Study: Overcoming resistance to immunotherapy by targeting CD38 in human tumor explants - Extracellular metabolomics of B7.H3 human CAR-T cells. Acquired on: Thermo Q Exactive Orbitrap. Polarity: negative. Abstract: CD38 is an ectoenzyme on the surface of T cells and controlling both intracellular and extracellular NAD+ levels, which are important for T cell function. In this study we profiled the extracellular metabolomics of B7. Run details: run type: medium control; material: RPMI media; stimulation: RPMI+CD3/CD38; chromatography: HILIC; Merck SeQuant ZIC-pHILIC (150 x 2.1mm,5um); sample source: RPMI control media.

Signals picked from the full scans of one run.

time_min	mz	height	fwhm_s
7.52	187.108	5.6e5	10
7.52	239.019	4.8e5	17
7.52	201.003	4.5e5	13
7.52	247.045	4.3e5	38
7.52	450.947	2.4e5	12
7.54	287.040	7.8e5	17
7.54	258.920	4.0e5	31
7.54	124.040	3.4e5	81
7.54	180.055	3.4e5	10
7.54	465.105	3.3e5	9
7.54	437.110	2.8e5	12
7.54	177.057	2.7e5	12
7.54	219.050	2.5e5	21
7.54	278.059	2.4e5	18
7.56	180.057	7.8e5	6
7.56	255.034	6.9e5	13
7.56	469.082	6.4e5	18
7.56	185.056	5.7e5	13
7.56	332.135	3.8e5	10
7.56	373.077	2.9e5	14
7.56	213.040	2.5e5	16
7.57	259.045	2.2e6	24
7.57	265.056	2.2e6	14
7.57	163.040	1.7e6	13
7.57	531.115	1.6e6	14
7.57	180.074	1.2e6	13
7.57	420.119	1.2e6	9
7.57	364.039	1.0e6	12
7.57	141.019	9.5e5	17
7.57	311.115	6.9e5	6
7.57	198.954	6.9e5	35
7.57	530.119	4.3e5	12
7.57	159.029	4.1e5	13
7.57	217.082	3.8e5	13
7.57	123.902	3.7e5	46
7.57	180.079	2.5e5	9
7.57	520.989	2.3e5	14
7.59	354.031	1.8e6	10
7.59	399.096	1.1e6	10
7.59	252.087	9.9e5	17
7.59	260.053	8.7e5	16
7.59	442.016	7.2e5	15
7.59	189.090	7.1e5	14
7.59	218.022	6.2e5	14
7.59	361.140	6.1e5	9
7.59	586.178	6.0e5	10
7.59	405.104	6.0e5	14
7.59	333.012	5.9e5	9
7.59	352.088	5.2e5	29
7.59	391.154	4.6e5	13
7.59	339.110	3.8e5	8
7.59	440.119	3.7e5	10
7.59	464.118	3.0e5	13
7.59	145.061	2.4e5	13
7.61	573.115	2.5e6	18
7.61	393.149	9.6e5	12
7.61	119.050	9.3e5	12
7.61	287.057	8.4e5	17
7.61	453.088	7.9e5	20
7.61	169.014	7.5e5	15
7.61	340.052	6.0e5	16
7.61	181.063	5.2e5	13
7.61	212.075	4.0e5	14
7.61	189.076	4.0e5	20
7.61	331.091	3.4e5	16
7.61	261.075	3.0e5	12
7.61	220.046	2.6e5	14
7.61	379.122	2.6e5	25
7.61	324.057	2.5e5	12
7.63	168.077	2.4e6	12
7.63	277.056	1.9e6	17
7.63	264.077	1.5e6	8
7.63	249.061	5.3e5	16
7.63	291.072	4.9e5	18
7.63	176.071	4.3e5	73
7.63	242.040	4.0e5	17
7.63	178.051	3.5e5	33
7.63	534.145	2.9e5	17
7.63	369.030	2.5e5	16
7.63	433.079	2.2e5	17
7.63	242.961	2.2e5	23
7.65	208.993	2.6e6	12
7.65	286.053	1.1e6	21
7.65	180.073	8.6e5	13
7.65	476.104	5.1e5	13
7.65	364.947	4.7e5	12
7.65	333.091	3.9e5	15
7.65	345.082	2.6e5	22
7.67	233.047	2.5e6	9
7.67	374.077	1.4e6	10
7.67	304.980	1.2e6	14
7.67	207.996	6.9e5	10
7.67	232.050	5.7e5	10
7.67	249.042	3.3e5	17
7.67	221.047	2.3e5	14
7.69	218.035	1.8e6	10
7.69	237.124	8.4e5	75
7.69	285.973	5.9e5	12
7.69	203.036	3.6e5	22
7.69	215.067	3.2e5	30
